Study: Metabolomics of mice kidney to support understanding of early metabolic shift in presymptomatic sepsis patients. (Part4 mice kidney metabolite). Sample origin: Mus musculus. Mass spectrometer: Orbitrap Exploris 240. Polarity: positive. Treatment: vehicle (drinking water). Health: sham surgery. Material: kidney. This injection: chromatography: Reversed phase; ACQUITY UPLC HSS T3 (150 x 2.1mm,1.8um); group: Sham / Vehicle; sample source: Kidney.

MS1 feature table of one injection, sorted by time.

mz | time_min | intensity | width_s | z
317.218 | 5.16 | 2.2e5 | 3 | -
296.124 | 5.16 | 1.9e5 | 3 | -
265.182 | 5.17 | 2.8e5 | 3 | -
357.250 | 5.17 | 1.9e5 | 3 | -
361.208 | 5.17 | 1.5e5 | 3 | -
465.957 | 5.17 | 1.5e5 | 3 | -
499.288 | 5.19 | 8.7e5 | 4 | 1
275.075 | 5.19 | 7.5e5 | 3 | -
444.261 | 5.19 | 4.2e5 | 3 | 2
90.055 | 5.19 | 3.3e5 | 4 | -
114.055 | 5.19 | 2.2e5 | 4 | -
217.118 | 5.19 | 2.2e5 | 4 | -
276.155 | 5.19 | 1.9e5 | 3 | -
291.049 | 5.19 | 1.8e5 | 3 | -
292.169 | 5.19 | 1.5e5 | 3 | -
298.137 | 5.19 | 1.4e5 | 2 | -
334.690 | 5.20 | 1.6e6 | 4 | 2
243.183 | 5.20 | 9.4e5 | 3 | 2
253.118 | 5.20 | 7.8e5 | 3 | -
485.359 | 5.20 | 4.0e5 | 3 | -
236.128 | 5.20 | 2.8e5 | 9 | 1
487.299 | 5.20 | 2.5e5 | 3 | -
271.093 | 5.20 | 1.7e5 | 3 | -
345.213 | 5.20 | 1.5e5 | 3 | -
400.201 | 5.21 | 7.6e5 | 3 | 2
99.044 | 5.21 | 3.0e5 | 3 | -
556.309 | 5.22 | 1.0e6 | 3 | 1
555.252 | 5.22 | 8.9e5 | 3 | 1
244.191 | 5.22 | 6.6e5 | 3 | -
262.645 | 5.22 | 6.2e5 | 3 | 2
524.283 | 5.22 | 3.0e5 | 3 | 1
208.133 | 5.23 | 1.1e6 | 5 | 1
310.140 | 5.23 | 8.8e5 | 3 | -
276.144 | 5.23 | 3.2e5 | 3 | 1
86.096 | 5.25 | 1.1e6 | 3 | -
211.105 | 5.25 | 8.1e5 | 3 | -
389.251 | 5.25 | 2.0e5 | 3 | -
152.057 | 5.26 | 3.0e5 | 3 | -
241.116 | 5.27 | 1.1e6 | 3 | -
120.065 | 5.27 | 9.1e5 | 3 | -
283.129 | 5.27 | 4.2e5 | 3 | -
201.123 | 5.27 | 4.0e5 | 3 | -
357.213 | 5.27 | 2.7e5 | 3 | -
365.234 | 5.27 | 1.5e5 | 3 | -
165.031 | 5.28 | 2.5e5 | 8 | -
285.156 | 5.29 | 1.5e6 | 3 | 1
359.240 | 5.29 | 4.7e5 | 3 | 1
455.748 | 5.29 | 3.9e5 | 3 | 2
462.269 | 5.29 | 2.5e5 | 3 | 2
551.312 | 5.29 | 2.2e5 | 3 | 2
283.176 | 5.29 | 1.8e5 | 3 | -
388.173 | 5.29 | 1.7e5 | 2 | -
413.138 | 5.29 | 1.6e5 | 3 | -
346.197 | 5.30 | 4.1e5 | 3 | -
240.102 | 5.30 | 4.0e5 | 3 | -
253.118 | 5.30 | 3.8e5 | 3 | -
464.235 | 5.30 | 1.6e5 | 3 | -
72.081 | 5.31 | 1.7e6 | 3 | 1
235.111 | 5.31 | 9.4e5 | 3 | 1
365.128 | 5.31 | 6.3e5 | 3 | -
533.236 | 5.31 | 2.1e5 | 3 | -
118.086 | 5.33 | 1.1e6 | 33 | -
239.137 | 5.33 | 5.4e5 | 3 | -
320.175 | 5.33 | 2.1e5 | 3 | -
402.246 | 5.33 | 1.8e5 | 3 | -
302.196 | 5.34 | 9.2e5 | 3 | 1
192.138 | 5.34 | 8.5e5 | 4 | 1
262.165 | 5.34 | 2.8e5 | 3 | -
586.831 | 5.34 | 2.1e5 | 3 | -
345.225 | 5.35 | 5.5e5 | 3 | 1
323.039 | 5.35 | 3.9e5 | 3 | -
637.355 | 5.35 | 2.5e5 | 3 | 2
297.108 | 5.35 | 2.5e5 | 3 | -
133.049 | 5.35 | 1.5e5 | 3 | -
235.658 | 5.36 | 1.0e6 | 3 | 2
201.123 | 5.36 | 8.2e5 | 3 | 1
294.145 | 5.36 | 4.6e5 | 4 | -
130.086 | 5.36 | 2.4e5 | 4 | -
470.309 | 5.36 | 2.2e5 | 3 | -
311.124 | 5.36 | 1.9e5 | 3 | -
293.113 | 5.36 | 1.6e5 | 3 | -
373.256 | 5.36 | 1.5e5 | 3 | -
352.198 | 5.37 | 7.7e5 | 3 | 1
279.134 | 5.37 | 5.7e5 | 3 | -
321.706 | 5.37 | 3.3e5 | 3 | -
276.181 | 5.37 | 1.8e5 | 3 | -
341.680 | 5.37 | 1.5e5 | 3 | -
303.145 | 5.38 | 7.9e5 | 3 | 1
136.062 | 5.38 | 4.9e5 | 3 | -
225.073 | 5.38 | 4.3e5 | 3 | -
421.193 | 5.38 | 4.0e5 | 3 | 1
250.144 | 5.38 | 2.7e5 | 7 | 1
285.156 | 5.38 | 2.7e5 | 3 | -
424.741 | 5.38 | 2.0e5 | 3 | 2
591.656 | 5.38 | 1.6e5 | 3 | 3
373.220 | 5.38 | 1.5e5 | 3 | -
150.055 | 5.40 | 1.3e6 | 3 | -
183.076 | 5.40 | 7.7e5 | 3 | -
331.234 | 5.40 | 3.8e5 | 3 | -
182.081 | 5.40 | 3.7e5 | 3 | -
230.139 | 5.40 | 3.6e5 | 3 | -
332.171 | 5.40 | 2.1e5 | 3 | -
276.108 | 5.40 | 1.7e5 | 10 | -
294.181 | 5.41 | 1.3e6 | 3 | 1
375.235 | 5.41 | 2.7e5 | 3 | -
584.296 | 5.41 | 2.3e5 | 3 | 2
590.293 | 5.41 | 2.0e5 | 3 | 1
397.172 | 5.41 | 1.5e5 | 3 | -
285.083 | 5.42 | 1.2e6 | 3 | 1
307.065 | 5.42 | 8.8e5 | 3 | -
514.262 | 5.42 | 4.3e5 | 3 | 1
407.229 | 5.42 | 3.3e5 | 5 | 1
411.745 | 5.42 | 3.2e5 | 3 | 2
536.244 | 5.42 | 1.9e5 | 3 | -
323.039 | 5.42 | 1.8e5 | 3 | -
144.065 | 5.43 | 7.8e5 | 4 | -
76.039 | 5.43 | 5.1e5 | 4 | -
146.081 | 5.43 | 4.6e5 | 4 | -
189.073 | 5.43 | 3.5e5 | 46 | -
84.044 | 5.43 | 2.6e5 | 78 | -
260.161 | 5.44 | 8.1e5 | 3 | -
267.134 | 5.44 | 6.3e5 | 4 | 1
583.284 | 5.44 | 4.0e5 | 3 | -
292.145 | 5.44 | 3.0e5 | 3 | -
467.741 | 5.44 | 2.0e5 | 3 | 2
391.896 | 5.44 | 2.0e5 | 3 | -
147.047 | 5.45 | 1.4e6 | 3 | -
104.053 | 5.45 | 1.3e6 | 3 | -
298.115 | 5.45 | 7.3e5 | 3 | 1
373.256 | 5.45 | 6.2e5 | 3 | -
241.118 | 5.45 | 3.4e5 | 3 | -
167.082 | 5.45 | 2.4e5 | 4 | -
391.201 | 5.45 | 2.3e5 | 3 | -
235.111 | 5.45 | 1.8e5 | 4 | -
262.165 | 5.45 | 1.6e5 | 3 | -
252.109 | 5.47 | 3.3e5 | 5 | -
144.138 | 5.47 | 2.6e5 | 2 | -
293.687 | 5.47 | 2.1e5 | 3 | -
261.144 | 5.48 | 2.3e5 | 5 | 1
265.195 | 5.48 | 1.7e5 | 3 | -
414.264 | 5.49 | 2.9e5 | 3 | -
239.149 | 5.49 | 2.4e5 | 4 | -
361.198 | 5.49 | 1.9e5 | 3 | -
256.175 | 5.49 | 1.7e5 | 3 | -
252.159 | 5.50 | 7.1e5 | 5 | 1
158.100 | 5.50 | 4.6e5 | 5 | -
332.170 | 5.50 | 3.2e5 | 3 | -
501.719 | 5.50 | 2.5e5 | 3 | -
306.166 | 5.50 | 2.3e5 | 3 | -
354.115 | 5.51 | 1.1e6 | 3 | 1
320.175 | 5.51 | 9.3e5 | 3 | -
219.134 | 5.51 | 5.8e5 | 3 | -
267.098 | 5.51 | 4.6e5 | 3 | -
288.192 | 5.51 | 4.1e5 | 3 | -
274.140 | 5.51 | 2.1e5 | 3 | -
310.140 | 5.51 | 2.1e5 | 3 | -
133.061 | 5.51 | 1.6e5 | 3 | -
274.061 | 5.52 | 1.3e6 | 3 | 1
231.134 | 5.52 | 9.2e5 | 3 | 1
401.185 | 5.52 | 8.9e5 | 3 | -
156.104 | 5.52 | 8.8e5 | 3 | -
347.266 | 5.52 | 8.7e5 | 3 | -
137.087 | 5.52 | 8.0e5 | 3 | -
573.306 | 5.52 | 7.6e5 | 3 | -
596.295 | 5.52 | 7.3e5 | 3 | -
746.435 | 5.52 | 5.8e5 | 3 | -
138.093 | 5.52 | 3.8e5 | 3 | -
109.092 | 5.52 | 2.6e5 | 3 | -
129.128 | 5.52 | 2.2e5 | 3 | -
423.167 | 5.52 | 2.1e5 | 3 | -
113.087 | 5.52 | 1.7e5 | 3 | -
403.185 | 5.52 | 1.4e5 | 3 | -
274.212 | 5.53 | 7.7e5 | 3 | 1
126.118 | 5.53 | 6.9e5 | 3 | -
265.079 | 5.53 | 5.6e5 | 3 | -
195.112 | 5.53 | 2.5e5 | 3 | -
136.081 | 5.53 | 2.2e5 | 3 | -
172.124 | 5.53 | 2.1e5 | 3 | -
276.155 | 5.53 | 1.9e5 | 3 | -
184.061 | 5.53 | 1.8e5 | 3 | -
446.182 | 5.53 | 1.7e5 | 3 | 1
155.097 | 5.53 | 1.6e5 | 3 | -
187.108 | 5.53 | 1.5e5 | 4 | -
221.095 | 5.55 | 1.1e6 | 3 | -
359.240 | 5.55 | 1.0e6 | 3 | 1
360.214 | 5.55 | 9.6e5 | 3 | 2
521.252 | 5.55 | 4.4e5 | 3 | 2
302.160 | 5.55 | 4.0e5 | 3 | 1
297.145 | 5.55 | 3.6e5 | 3 | -
104.053 | 5.55 | 3.6e5 | 3 | -
298.115 | 5.55 | 3.0e5 | 3 | -
290.160 | 5.55 | 2.9e5 | 3 | -
166.073 | 5.55 | 1.6e5 | 5 | -
225.196 | 5.55 | 1.6e5 | 3 | -
227.139 | 5.56 | 8.0e5 | 3 | -
251.106 | 5.56 | 5.8e5 | 3 | -
290.171 | 5.56 | 3.8e5 | 5 | -
551.258 | 5.56 | 2.5e5 | 3 | -
569.268 | 5.56 | 2.4e5 | 3 | -
171.113 | 5.56 | 1.5e5 | 6 | -
362.690 | 5.56 | 1.5e5 | 3 | -
393.169 | 5.57 | 1.4e6 | 3 | 1
418.266 | 5.57 | 1.1e6 | 3 | 1
215.139 | 5.57 | 1.0e6 | 6 | 1
134.081 | 5.57 | 7.7e5 | 3 | -
490.215 | 5.57 | 7.6e5 | 3 | -
255.132 | 5.57 | 4.2e5 | 3 | -
558.213 | 5.57 | 3.4e5 | 2 | -
373.281 | 5.57 | 3.2e5 | 3 | -
407.209 | 5.57 | 2.5e5 | 3 | 2
393.135 | 5.57 | 2.4e5 | 3 | -
368.145 | 5.57 | 2.3e5 | 3 | -
676.280 | 5.57 | 2.2e5 | 3 | -
209.102 | 5.57 | 2.1e5 | 3 | -
385.213 | 5.57 | 1.6e5 | 4 | -
550.164 | 5.58 | 1.5e6 | 3 | 1
131.049 | 5.58 | 1.3e6 | 3 | 1
266.011 | 5.58 | 1.1e6 | 3 | 1
385.085 | 5.58 | 1.0e6 | 3 | 1
103.054 | 5.58 | 5.9e5 | 3 | -
572.145 | 5.58 | 5.5e5 | 3 | -
714.235 | 5.58 | 4.3e5 | 3 | -
549.155 | 5.58 | 4.2e5 | 3 | -
331.165 | 5.58 | 3.7e5 | 3 | 1
534.191 | 5.58 | 3.4e5 | 3 | -
375.224 | 5.58 | 3.1e5 | 3 | -
184.170 | 5.58 | 2.7e5 | 3 | -
247.111 | 5.58 | 2.6e5 | 5 | -
167.083 | 5.58 | 2.4e5 | 3 | -
107.049 | 5.58 | 2.3e5 | 3 | -
407.066 | 5.58 | 1.9e5 | 3 | -
571.137 | 5.58 | 1.5e5 | 3 | -
479.225 | 5.59 | 4.8e5 | 2 | -
246.145 | 5.59 | 3.2e5 | 3 | -
361.208 | 5.59 | 2.6e5 | 3 | -
436.256 | 5.59 | 2.4e5 | 2 | -
271.109 | 5.59 | 2.3e5 | 3 | -
208.133 | 5.59 | 1.9e5 | 7 | -
150.058 | 5.59 | 1.9e5 | 3 | -
318.192 | 5.59 | 1.9e5 | 3 | -
390.214 | 5.59 | 1.7e5 | 3 | -
418.753 | 5.60 | 1.1e6 | 3 | 2
384.772 | 5.60 | 5.1e5 | 3 | 2
402.235 | 5.60 | 1.9e5 | 2 | -
430.127 | 5.60 | 1.8e5 | 2 | -
361.245 | 5.60 | 1.8e5 | 3 | -
643.391 | 5.61 | 7.8e5 | 3 | 2
468.257 | 5.61 | 6.8e5 | 3 | -
429.264 | 5.61 | 4.4e5 | 3 | 3
300.217 | 5.61 | 3.9e5 | 3 | -
221.170 | 5.61 | 3.0e5 | 3 | -
417.246 | 5.61 | 2.5e5 | 3 | 1
487.324 | 5.61 | 1.9e5 | 3 | -
322.681 | 5.61 | 1.7e5 | 3 | -
260.160 | 5.62 | 9.2e5 | 3 | 1
232.154 | 5.62 | 8.7e5 | 3 | -
416.262 | 5.62 | 3.0e5 | 3 | -
288.192 | 5.62 | 2.4e5 | 3 | -
242.150 | 5.62 | 2.2e5 | 3 | -
222.149 | 5.62 | 2.1e5 | 4 | -
281.107 | 5.62 | 2.0e5 | 3 | -
282.142 | 5.62 | 1.7e5 | 3 | -
379.144 | 5.62 | 1.7e5 | 3 | -
500.271 | 5.62 | 1.6e5 | 3 | 3
283.129 | 5.63 | 3.2e5 | 3 | -
318.166 | 5.63 | 1.8e5 | 3 | -
631.792 | 5.63 | 1.5e5 | 3 | -
331.198 | 5.63 | 1.4e5 | 3 | -
203.139 | 5.65 | 1.4e6 | 3 | 1
316.212 | 5.65 | 1.4e6 | 3 | 1
302.219 | 5.65 | 4.8e5 | 3 | 1
344.685 | 5.65 | 2.6e5 | 3 | -
221.092 | 5.65 | 1.8e5 | 8 | -
157.133 | 5.65 | 1.5e5 | 3 | -
275.100 | 5.66 | 8.9e5 | 3 | -
399.266 | 5.66 | 5.6e5 | 3 | 2
320.182 | 5.66 | 4.6e5 | 3 | -
342.164 | 5.66 | 4.2e5 | 3 | -
136.076 | 5.66 | 3.0e5 | 3 | -
295.129 | 5.66 | 2.2e5 | 3 | -
291.074 | 5.66 | 1.5e5 | 3 | -
118.086 | 5.67 | 9.5e5 | 12 | -
331.234 | 5.67 | 2.0e5 | 3 | -
241.068 | 5.67 | 1.8e5 | 5 | -
409.245 | 5.67 | 1.7e5 | 4 | -
89.060 | 5.68 | 9.4e5 | 3 | -
133.086 | 5.68 | 8.1e5 | 3 | 1
217.105 | 5.68 | 3.9e5 | 3 | -
287.160 | 5.68 | 3.8e5 | 3 | -
334.186 | 5.68 | 3.6e5 | 3 | -
177.112 | 5.68 | 3.4e5 | 3 | -
286.176 | 5.68 | 2.2e5 | 3 | -
303.132 | 5.68 | 2.1e5 | 3 | -
100.076 | 5.68 | 2.0e5 | 49 | -
406.753 | 5.68 | 1.4e5 | 4 | 2
241.116 | 5.69 | 6.3e5 | 3 | -
449.790 | 5.69 | 4.7e5 | 3 | 2
189.123 | 5.69 | 3.7e5 | 3 | -
549.781 | 5.69 | 3.6e5 | 3 | 2
529.310 | 5.69 | 3.5e5 | 3 | 1
132.102 | 5.69 | 3.4e5 | 7 | -
241.215 | 5.69 | 2.9e5 | 3 | -
536.804 | 5.69 | 2.5e5 | 4 | 2
173.128 | 5.69 | 2.3e5 | 3 | -
348.687 | 5.69 | 2.1e5 | 3 | -
201.123 | 5.69 | 2.1e5 | 3 | -
389.251 | 5.69 | 1.7e5 | 2 | -
143.118 | 5.69 | 1.7e5 | 3 | -
377.146 | 5.70 | 1.0e6 | 3 | 1
494.261 | 5.70 | 8.1e5 | 3 | 1
399.185 | 5.70 | 5.9e5 | 3 | -
137.046 | 5.70 | 5.2e5 | 3 | -
251.077 | 5.70 | 4.8e5 | 3 | -
377.203 | 5.70 | 4.5e5 | 3 | -
494.746 | 5.70 | 3.8e5 | 3 | 2
375.729 | 5.70 | 2.8e5 | 3 | 2
273.059 | 5.70 | 2.7e5 | 3 | -
269.653 | 5.70 | 2.5e5 | 3 | -
324.155 | 5.70 | 2.4e5 | 3 | -
292.133 | 5.70 | 2.2e5 | 3 | -
240.079 | 5.70 | 2.2e5 | 3 | -
373.208 | 5.70 | 1.5e5 | 3 | -
437.251 | 5.71 | 6.2e5 | 3 | 1
373.281 | 5.73 | 5.2e5 | 4 | 1
233.149 | 5.73 | 4.9e5 | 3 | -
348.177 | 5.73 | 1.8e5 | 3 | -
286.182 | 5.74 | 9.6e5 | 3 | 2
225.121 | 5.74 | 6.8e5 | 3 | -
371.265 | 5.74 | 6.3e5 | 3 | -
72.081 | 5.74 | 5.9e5 | 3 | -
186.136 | 5.74 | 3.2e5 | 3 | -
229.118 | 5.74 | 2.8e5 | 3 | -
611.388 | 5.74 | 2.4e5 | 3 | -
104.071 | 5.74 | 2.3e5 | 4 | -
228.069 | 5.74 | 2.0e5 | 3 | -
246.145 | 5.75 | 1.3e6 | 3 | 1
268.127 | 5.75 | 2.6e5 | 3 | -
256.850 | 5.76 | 6.8e5 | 3 | 3
357.747 | 5.76 | 6.1e5 | 3 | 2
589.354 | 5.76 | 5.1e5 | 3 | 3
97.076 | 5.76 | 3.3e5 | 55 | -
300.202 | 5.76 | 3.1e5 | 3 | -
524.265 | 5.76 | 2.6e5 | 3 | 2
442.267 | 5.76 | 2.1e5 | 3 | -
387.176 | 5.76 | 2.0e5 | 3 | -
283.175 | 5.76 | 1.7e5 | 3 | -
585.809 | 5.76 | 1.5e5 | 3 | 2
298.129 | 5.77 | 4.4e5 | 4 | -
558.325 | 5.77 | 1.9e5 | 3 | -
280.118 | 5.77 | 1.8e5 | 4 | -
430.230 | 5.77 | 1.7e5 | 3 | -
505.256 | 5.77 | 1.6e5 | 3 | 2
279.134 | 5.78 | 1.2e6 | 4 | 1
466.751 | 5.78 | 4.6e5 | 3 | 2
504.282 | 5.78 | 4.3e5 | 4 | 1
281.150 | 5.78 | 3.9e5 | 3 | -
304.187 | 5.78 | 1.5e5 | 3 | -
90.055 | 5.79 | 1.6e6 | 2 | -
282.143 | 5.79 | 1.0e6 | 3 | 1
261.145 | 5.79 | 8.4e5 | 3 | 1
401.287 | 5.79 | 3.2e5 | 3 | -
221.116 | 5.79 | 3.1e5 | 3 | -
302.160 | 5.79 | 2.4e5 | 3 | -
350.153 | 5.79 | 2.0e5 | 3 | -
237.123 | 5.80 | 1.6e6 | 3 | 1
258.074 | 5.80 | 1.1e6 | 3 | -
184.097 | 5.80 | 8.1e5 | 3 | 1
269.159 | 5.80 | 4.6e5 | 5 | 1
433.193 | 5.80 | 2.6e5 | 2 | -
434.204 | 5.80 | 2.4e5 | 3 | -
312.130 | 5.80 | 2.4e5 | 3 | -
290.171 | 5.80 | 2.3e5 | 3 | -
417.174 | 5.80 | 1.9e5 | 3 | -
449.783 | 5.80 | 1.8e5 | 3 | -
246.114 | 5.80 | 1.8e5 | 3 | -
312.154 | 5.80 | 1.7e5 | 3 | -
395.193 | 5.80 | 1.6e5 | 3 | -
372.722 | 5.80 | 1.6e5 | 3 | -
384.115 | 5.82 | 1.3e6 | 3 | 1
249.127 | 5.82 | 8.5e5 | 3 | 1
517.275 | 5.82 | 4.3e5 | 3 | 2
554.625 | 5.82 | 4.0e5 | 3 | 3
449.218 | 5.82 | 3.6e5 | 3 | -
373.256 | 5.82 | 2.7e5 | 5 | -
487.738 | 5.82 | 1.6e5 | 3 | -
206.139 | 5.83 | 1.3e6 | 3 | 1
218.079 | 5.83 | 6.5e5 | 3 | -
136.076 | 5.83 | 6.5e5 | 3 | -
618.365 | 5.83 | 6.4e5 | 3 | 3
137.060 | 5.83 | 3.6e5 | 3 | -
228.121 | 5.83 | 2.4e5 | 3 | -
579.343 | 5.83 | 2.0e5 | 3 | 2
221.170 | 5.84 | 1.0e6 | 3 | -
265.122 | 5.84 | 7.7e5 | 3 | -
69.045 | 5.84 | 6.2e5 | 67 | -
132.102 | 5.84 | 4.4e5 | 2 | -
360.213 | 5.84 | 3.4e5 | 3 | -
193.138 | 5.84 | 2.8e5 | 3 | -
234.177 | 5.84 | 2.7e5 | 3 | -
467.348 | 5.84 | 2.0e5 | 3 | -
